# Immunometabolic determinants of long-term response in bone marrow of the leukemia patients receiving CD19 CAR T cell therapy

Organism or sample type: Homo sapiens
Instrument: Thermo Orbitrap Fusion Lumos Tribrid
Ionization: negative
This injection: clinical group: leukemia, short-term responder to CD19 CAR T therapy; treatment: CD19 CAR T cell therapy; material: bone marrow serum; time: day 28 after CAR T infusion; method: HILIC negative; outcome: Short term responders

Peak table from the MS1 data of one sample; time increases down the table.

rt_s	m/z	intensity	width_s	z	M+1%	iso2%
581	501.027	1.3e5	15	1	39	25
581	441.018	1.3e5	22	-	-	-
582	379.004	3.0e5	13	1	35	28
582	303.022	8.6e4	10	1	30	-
583	343.037	6.4e5	7	1	33	29
586	518.007	6.7e4	17	-	-	-
586	476.988	6.0e4	21	1	28	-
586	494.939	6.2e4	20	-	-	-
588	73.030	6.5e5	2	-	-	-
591	119.035	2.6e5	7	-	-	-
591	352.927	4.6e5	45	-	-	-
591	254.959	3.8e5	73	-	-	-
591	434.930	1.2e5	17	-	-	-
591	293.013	1.1e5	107	-	-	-
591	457.999	5.9e4	48	-	-	-
593	216.995	1.5e5	10	-	-	-
593	73.030	6.7e5	3	-	-	-
594	236.948	2.1e5	77	-	-	-
594	510.916	1.3e5	39	1	16	-
595	456.996	3.9e5	48	-	-	-
595	119.035	2.6e5	7	-	-	-
595	129.056	2.0e5	3	-	-	-
596	390.981	8.0e4	43	-	-	-
596	124.040	1.0e5	15	-	-	-
598	116.072	1.6e5	7	-	-	-
600	129.056	2.2e5	6	-	-	-
602	96.970	4.1e5	4	-	-	-
602	119.017	2.9e5	58	-	-	-
602	216.990	2.7e5	17	-	-	-
602	216.995	2.2e5	14	-	-	-
602	179.038	1.3e5	55	-	-	-
602	158.939	9.1e4	57	-	-	-
603	130.087	1.0e5	20	-	-	-
605	376.997	1.4e5	24	-	-	-
605	614.986	1.3e5	34	-	-	-
605	411.950	7.5e4	18	-	-	-
605	221.999	7.0e4	30	-	-	-
605	375.004	6.8e4	39	-	-	-
605	217.009	6.7e5	29	-	-	-
605	378.985	2.9e5	27	-	-	-
